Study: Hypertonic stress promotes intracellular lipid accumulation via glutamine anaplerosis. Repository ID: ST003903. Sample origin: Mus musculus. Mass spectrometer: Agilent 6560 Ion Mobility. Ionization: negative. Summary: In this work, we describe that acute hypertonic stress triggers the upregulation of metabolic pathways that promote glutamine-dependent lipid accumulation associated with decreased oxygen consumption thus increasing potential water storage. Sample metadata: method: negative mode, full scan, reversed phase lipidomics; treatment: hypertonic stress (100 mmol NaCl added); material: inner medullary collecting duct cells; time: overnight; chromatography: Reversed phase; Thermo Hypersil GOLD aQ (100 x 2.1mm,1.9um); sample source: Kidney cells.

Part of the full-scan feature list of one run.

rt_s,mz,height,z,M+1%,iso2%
803,584.5257,6.0e4,1,42,-
804,1502.1147,2.3e5,1,96,46
804,1649.1552,4.7e4,1,98,56
805,742.5396,1.9e6,1,43,14
805,775.5501,5.7e5,-,-,-
805,1616.1817,1.6e5,1,97,51
805,1529.1321,9.7e4,1,53,20
805,686.5126,5.4e4,1,41,-
805,1561.1533,3.0e4,-,-,-
806,830.5921,6.6e6,1,48,13
806,775.5917,3.6e5,-,-,-
806,898.5785,5.9e4,1,58,22
806,664.5130,4.9e4,1,44,-
807,1327.0761,8.7e4,-,-,-
807,1536.1385,6.7e4,1,80,-
808,801.6079,6.6e4,1,49,17
808,1326.0712,3.0e4,-,-,-
809,1356.1028,4.7e5,1,86,40
809,1294.0660,3.7e5,1,87,38
809,1318.0664,2.9e4,1,93,104
810,596.5316,2.5e7,-,-,-
810,1382.1185,5.8e5,1,87,42
810,1302.0715,3.9e5,1,87,43
810,1268.0501,2.3e5,1,84,37
810,1314.0898,2.8e4,1,83,49
811,597.5318,2.3e7,1,27,4
811,550.5210,3.8e6,1,37,7
811,1328.0861,1.8e5,1,79,42
811,248.9725,1.6e5,1,3,-
811,1148.0524,9.9e4,1,84,34
812,613.5160,1.7e5,1,40,10
813,1276.0555,4.1e5,1,85,41
813,586.4971,1.8e5,1,39,37
813,1366.1202,4.5e4,1,81,37
813,1408.1319,4.2e4,1,91,42
814,165.0192,6.2e4,1,10,-
815,724.5291,8.6e5,1,45,-
815,801.5758,1.6e5,1,57,-
815,1305.0856,8.3e4,1,44,20
815,1340.0805,6.5e4,1,87,42
816,864.6091,1.9e5,1,51,-
816,792.5642,9.1e4,1,47,-
817,889.5814,9.5e5,1,50,15
817,812.5753,1.7e5,1,49,-
817,873.5826,6.3e4,1,54,-
817,827.5920,3.2e4,-,-,-
818,880.6061,4.3e4,1,58,-
818,1548.1347,3.7e4,1,97,52
818,746.5379,3.1e4,-,-,-
819,1574.1446,5.0e4,1,92,-
820,788.5465,2.5e6,1,44,12
820,776.5646,6.8e5,1,51,-
821,803.5879,5.0e4,-,-,-
821,747.5590,3.7e4,-,-,-
821,712.5288,2.8e4,1,50,-
822,915.5961,1.3e5,1,53,18
822,810.5269,6.7e4,1,48,-
822,1540.0990,5.6e4,1,89,62
823,750.5448,2.9e6,1,46,-
823,818.5325,5.2e4,1,54,-
823,1562.1518,3.4e4,1,100,-
823,1546.1491,3.1e4,1,96,-
823,529.4624,2.9e4,1,34,-
824,768.5547,5.6e5,1,48,15
824,1520.1225,3.0e4,1,91,-
825,840.6125,8.9e5,1,52,16
825,838.5965,2.2e5,1,54,-
825,738.5442,1.6e5,1,47,-
825,1600.1743,2.6e4,1,91,-
826,856.6075,9.0e5,1,51,15
827,814.5967,8.3e5,1,50,-
827,778.5732,3.2e5,1,50,15
827,730.5394,2.7e5,1,44,12
828,674.5129,3.4e4,1,43,-
828,1452.0780,3.1e4,1,89,-
829,1490.0796,7.4e4,1,96,46
829,1512.1343,6.7e4,1,91,-
829,849.5837,5.3e4,1,54,19
829,1460.1047,3.8e4,1,89,46
830,700.5292,7.6e6,1,41,-
830,1402.0629,2.2e5,1,91,41
830,1252.0546,7.8e4,1,91,39
830,1486.1195,6.7e4,1,88,47
830,1496.1312,6.1e4,1,95,-
830,756.5572,4.7e4,1,49,-
830,707.6553,3.3e4,-,-,-
830,1480.1089,2.7e4,1,88,-
831,794.5702,4.2e5,1,51,14
831,1428.0783,1.3e5,1,89,45
831,1454.0922,6.3e4,1,89,45
831,1475.1227,3.2e4,1,52,-
831,1516.1003,2.8e4,1,90,-
832,726.5446,2.1e6,1,45,-
832,818.5918,5.2e5,1,52,15
832,1522.1434,3.2e4,1,93,-
833,1444.1076,7.5e4,1,95,-
833,740.5586,6.4e4,1,50,-
833,1418.0925,3.0e4,1,93,68
834,844.6072,1.9e5,1,53,16
834,1470.1187,7.0e4,1,87,-
834,766.5691,3.7e4,1,48,-
834,1539.1500,2.9e4,-,-,-
835,762.5660,8.6e5,1,47,-
835,866.6275,2.8e5,1,55,17
835,676.5284,6.3e4,1,42,16
835,875.6002,4.4e4,1,57,22
835,1532.1451,3.7e4,1,93,-
835,1431.0947,3.3e4,1,82,60
836,788.5740,2.4e6,1,47,-
836,768.5552,1.2e6,1,47,14
836,610.5418,4.0e5,1,43,10
836,882.6220,2.0e5,1,57,18
836,1446.1216,5.8e4,1,82,-
836,836.5435,2.6e4,1,55,-
837,702.5435,1.7e6,1,39,10
837,633.6186,9.8e4,1,43,15
837,703.6583,4.7e4,1,38,-
838,728.5593,1.0e6,1,42,12
838,636.5573,7.9e4,1,50,13
839,1438.8772,2.6e5,1,82,37
839,1464.8928,2.5e5,1,86,40
839,828.6114,9.2e4,1,53,-
839,1514.1444,3.6e4,1,89,-
839,854.6248,2.6e4,1,54,-
840,862.6077,5.6e4,1,58,-
840,860.5985,2.7e4,1,52,-
841,888.6231,1.1e5,1,62,23
841,1535.1660,6.9e4,-,-,-
841,1602.1995,4.1e4,1,91,-
841,1560.1804,3.4e4,1,93,-
842,527.4467,6.8e4,1,39,-
842,731.5753,3.7e4,1,26,-
843,764.5813,2.1e6,1,43,11
843,1472.1347,5.8e4,1,94,109
843,1484.1567,2.7e4,1,81,44
844,790.5972,8.8e6,1,45,11
844,1536.1920,3.2e5,1,93,47
844,1510.1763,1.8e5,1,82,40
844,832.5795,3.4e4,1,50,-
845,761.5788,9.3e5,-,-,-
845,858.5907,1.3e5,1,48,-
845,1507.1707,5.6e4,1,120,77
846,1562.2056,1.0e5,1,92,48
846,891.5964,8.6e4,1,51,16
846,782.5709,7.5e4,1,49,17
847,816.6126,1.4e6,1,47,15
847,787.5939,3.3e5,-,-,-
847,663.6290,6.9e4,1,51,14
847,884.6048,2.5e4,1,54,24
848,752.5602,9.3e5,1,48,-
848,1524.1601,3.4e4,1,92,60
849,609.5574,1.4e5,1,42,11
849,1498.1465,7.4e4,1,94,68
849,1464.1348,6.8e4,1,86,41
849,908.6367,2.9e4,1,56,24
850,1490.1417,4.8e5,1,90,43
850,812.5422,1.3e5,1,48,-
850,813.6059,2.6e4,-,-,-
851,744.5554,8.7e6,1,44,10
851,1516.1642,1.2e5,1,91,45
851,870.6224,3.3e4,-,-,-
852,917.6116,5.3e4,1,50,18
853,1532.1616,2.9e5,1,97,52
854,714.5439,7.5e4,1,44,-
854,800.6251,5.5e4,1,52,-
854,1558.1748,4.9e4,1,92,-
854,1552.1876,4.1e4,1,88,48
854,852.6562,3.6e4,1,67,-
855,778.5755,3.3e5,1,50,-
855,1578.2021,1.8e5,1,98,49
855,1604.2174,9.8e4,1,101,50
855,826.6402,3.7e4,1,56,-
856,806.5919,2.5e5,1,49,15
856,1566.1830,3.3e4,1,90,85
856,1630.2318,2.7e4,1,96,54
857,832.6081,1.2e7,1,49,13
857,1620.2147,5.6e5,1,101,53
857,755.5777,1.4e5,1,29,-
857,1646.2291,1.0e5,1,97,53
857,772.5821,9.4e4,1,42,15
857,1542.1775,4.2e4,1,86,46
857,1594.2051,3.3e4,1,83,49
858,1576.1587,3.2e4,1,94,-
859,900.5940,1.6e5,1,57,16
859,849.5963,3.3e4,1,54,-
860,624.5573,4.1e5,1,41,10
860,740.5595,4.5e4,-,-,-
860,1540.1673,3.3e4,1,97,-
862,1591.2331,6.1e4,1,100,57
862,716.5585,3.6e4,1,44,-
862,677.6434,3.0e4,1,50,-
863,770.5703,3.5e5,1,49,-
863,780.5896,1.8e5,1,52,17
863,761.7027,2.6e4,1,53,-
864,858.6232,1.2e6,1,50,15
864,803.6285,8.5e5,1,52,14
864,1617.2489,4.4e4,1,100,53
864,1643.2644,3.6e4,1,108,63
865,829.6439,5.6e5,1,53,16
865,855.6595,5.2e5,1,57,16
866,926.6092,3.2e4,1,62,-
867,742.5734,3.9e4,1,51,-
869,796.5858,2.9e5,1,50,18
870,842.6278,4.9e5,1,55,-
870,733.7050,3.1e4,1,55,-
870,767.5798,3.0e4,-,-,-
871,884.6378,1.6e5,1,56,19
871,868.6429,1.3e5,1,55,-
871,802.5624,3.2e4,-,-,-
871,768.5877,2.9e4,-,-,-
872,1219.8032,9.1e4,1,72,29
872,1173.7974,2.8e4,1,71,31
874,1193.7876,9.8e4,1,71,27
874,758.5713,7.2e4,1,45,15
874,1147.7821,3.1e4,1,73,-
876,1516.1665,3.4e4,1,90,60
877,728.5602,2.2e6,1,44,-
877,796.5477,7.1e4,-,-,-
877,1458.1240,2.7e4,1,96,-
877,784.5898,2.7e4,1,53,-
880,749.7024,5.5e4,1,55,18
881,754.5759,1.1e6,1,46,-
881,890.6388,1.4e5,1,53,32
881,822.5725,4.2e4,1,47,-
882,1466.9092,6.6e5,1,82,38
882,638.5732,6.5e5,1,46,11
882,690.6042,4.6e5,1,51,13
882,704.5594,5.6e4,1,48,18
882,165.0192,3.9e4,-,-,-
883,592.5690,2.8e4,1,50,-
884,664.5887,4.7e5,1,46,13
885,730.5754,1.2e6,1,42,11
885,798.5645,4.7e4,1,51,-
886,745.7068,4.3e4,1,59,-
887,747.7175,2.7e4,1,56,-
888,756.5907,7.9e5,1,45,12
888,789.6076,1.8e5,-,-,-
888,675.6656,1.5e5,1,49,-
888,824.5793,3.5e4,1,47,-
889,782.6060,1.9e5,1,46,15
890,815.6247,1.6e5,-,-,-
890,846.6233,1.4e5,1,54,35
892,780.5911,3.1e5,1,49,-
892,843.6544,2.8e5,-,-,-
892,872.6384,5.5e4,1,52,20
892,894.6586,3.3e4,1,55,-
892,910.6483,2.6e4,1,90,43
893,841.6368,4.4e4,-,-,-
894,637.5880,6.0e4,1,52,-
894,677.6702,2.8e4,-,-,-
895,840.5786,3.0e4,1,54,-
896,854.6727,4.4e5,1,57,20
896,772.5862,3.6e5,1,50,16
896,824.6160,7.2e4,1,49,17
896,777.7320,4.3e4,1,53,-
897,828.6572,5.1e5,1,55,20
897,798.6021,4.5e5,1,50,15
897,816.6138,4.4e5,1,51,-
897,705.6763,1.8e5,1,48,14
897,763.7168,4.3e4,1,55,26
899,710.6306,5.2e4,1,54,-
899,742.5751,4.6e4,1,53,-
899,768.5915,4.6e4,1,51,-
899,803.7487,3.1e4,1,61,-
900,684.6153,3.1e4,1,42,-
902,645.5623,3.4e4,1,56,-
903,678.6052,7.6e4,1,54,14
903,652.5895,6.0e4,1,46,-
904,744.5855,3.1e4,1,48,-
907,818.6289,2.6e6,1,49,13
907,792.6130,6.8e5,1,48,13
907,1592.2546,4.4e4,1,92,51
908,719.6907,3.2e4,1,52,-
908,1618.2726,2.9e4,1,92,51
909,844.6447,9.5e5,1,51,15
909,870.6592,1.4e5,1,53,19
909,650.6099,2.9e4,1,54,-
911,886.6531,3.5e5,1,55,17
911,1631.3018,8.5e4,1,107,55
911,912.6649,5.4e4,1,57,22
911,847.6495,4.4e4,1,55,-
911,1657.3167,3.2e4,1,112,60
911,797.6526,3.0e4,1,55,-
912,857.6758,4.3e6,1,50,14
912,860.6414,7.1e5,1,55,16
912,1670.3487,6.8e4,1,115,64
912,1605.2858,4.9e4,1,97,55
912,1673.3226,3.8e4,1,98,55
913,925.6623,1.2e5,1,55,18
914,1221.8193,1.0e5,1,69,29
914,1644.3330,8.4e4,1,113,56
914,1175.8134,3.1e4,1,60,27
914,1647.3185,2.6e4,1,80,49
915,831.6601,2.7e6,1,50,14
915,899.6466,8.2e4,1,55,17
915,1618.3134,3.4e4,1,102,51
915,775.7512,3.0e4,1,48,-
917,808.6216,4.1e4,1,55,-
917,842.6698,3.9e4,-,-,-
918,883.6900,3.3e4,1,55,-
919,756.5918,1.2e6,1,46,-
919,782.6071,5.3e5,1,49,-
919,1569.2646,4.7e4,1,98,60
919,1543.2470,3.1e4,1,99,-
919,1163.7492,2.9e4,1,76,-
920,824.5824,3.6e4,1,54,-
921,692.6204,2.9e6,1,44,11
921,646.6141,5.7e4,1,50,-
922,165.0192,3.9e4,-,-,-
923,666.6047,2.6e6,1,45,10
923,620.5988,5.7e4,1,54,-
923,791.7493,4.6e4,1,54,22
923,683.5940,2.9e4,1,55,-
924,732.5908,4.7e4,1,45,83
925,784.6218,3.7e5,1,48,13
925,817.6389,1.1e5,-,-,-
925,1018.7406,2.6e4,1,69,-
926,758.6070,8.8e5,1,47,14
927,843.6559,1.5e5,-,-,-
927,787.7536,3.3e4,1,57,-
928,850.6324,4.7e4,1,57,-
932,717.7124,1.1e5,1,53,18
933,826.6325,2.2e5,1,53,15
935,856.6885,8.3e5,-,-,-
935,800.6174,4.1e5,1,49,14
935,924.6746,3.6e4,-,-,-
935,810.6810,3.4e4,1,55,-
936,805.7600,2.6e4,1,53,-
936,819.7760,2.6e4,1,51,-
937,747.7229,8.6e4,1,50,19
938,860.6875,5.6e4,1,33,-
938,770.6060,2.7e4,1,56,-
940,712.6458,6.0e4,1,50,-
942,680.6200,2.0e5,1,50,13
942,834.6677,3.1e4,-,-,-
946,871.6844,6.0e4,-,-,-
946,678.6405,4.0e4,1,50,-
946,845.7938,2.7e4,1,62,-
948,845.6739,3.7e5,-,-,-
948,1009.7470,3.0e4,1,69,31
953,810.6376,5.8e4,1,51,-
953,986.7570,3.0e4,1,73,-
955,784.6225,3.2e5,1,48,-
956,960.7417,4.6e4,1,64,25
956,720.6514,4.4e4,1,57,-
958,112.9854,1.3e5,-,-,-
958,684.6065,4.3e4,1,48,48
959,694.6362,3.5e6,1,44,11
959,648.6304,5.9e4,1,56,-
959,762.6225,5.9e4,1,51,-
959,711.6256,4.5e4,1,46,-
960,812.6519,2.8e4,1,51,-
961,833.7959,3.3e4,1,56,-
962,786.6377,2.0e5,1,51,15
962,885.7064,8.6e4,1,57,19
962,898.6896,4.2e4,1,53,21
963,914.6836,1.8e5,1,55,16
964,872.6752,3.5e5,1,54,17
966,859.6913,3.3e6,1,53,14
966,846.6603,8.5e5,1,53,15
966,927.6778,1.3e5,1,59,18
966,1674.3792,5.5e4,1,106,55
967,888.6694,1.9e5,1,56,18
967,1004.7678,3.1e4,1,68,-
967,1661.3488,3.0e4,1,107,58
968,759.7592,8.0e4,1,55,24
970,828.6484,2.3e5,1,54,16
973,820.6429,1.0e5,1,50,17
973,789.7695,5.6e4,1,59,23
973,1011.7625,3.1e4,1,76,35
973,1037.7781,2.9e4,1,65,28
975,708.6515,2.8e4,1,47,-
978,954.7518,4.2e4,1,66,-
991,722.6671,2.9e4,1,51,-
996,938.7573,5.3e4,1,61,-
997,1039.7936,2.8e4,1,71,-
1001,801.8059,4.3e4,1,65,28
1005,982.7834,9.8e4,1,62,21
1005,831.8156,2.9e4,1,61,-
1020,1421.9460,2.7e4,1,93,-
1032,1397.9463,7.1e4,1,89,-
1033,1371.9311,7.8e4,1,82,39
1033,1423.9611,3.8e4,1,81,-
1034,916.7002,6.4e4,1,60,19
1036,900.7051,2.8e4,1,62,-
1038,874.6901,9.7e4,1,55,-
1058,1425.9783,1.5e5,1,90,-
1058,1451.9930,4.3e4,1,86,-
1059,1399.9631,2.4e5,1,83,38
1059,473.2820,4.4e4,1,31,-
1062,1374.9501,3.1e4,1,48,-
1065,1373.9462,3.7e4,-,-,-
1075,248.9729,1.9e5,-,-,-
1076,1413.9787,2.6e4,1,81,40
1083,593.4089,3.4e4,1,47,-
1088,473.2818,4.3e4,-,-,-
1091,1427.9936,2.0e5,1,82,39
1091,1454.0090,6.5e4,1,92,-
1097,1401.9772,8.8e4,1,78,37
1097,944.9403,2.6e4,-,-,-
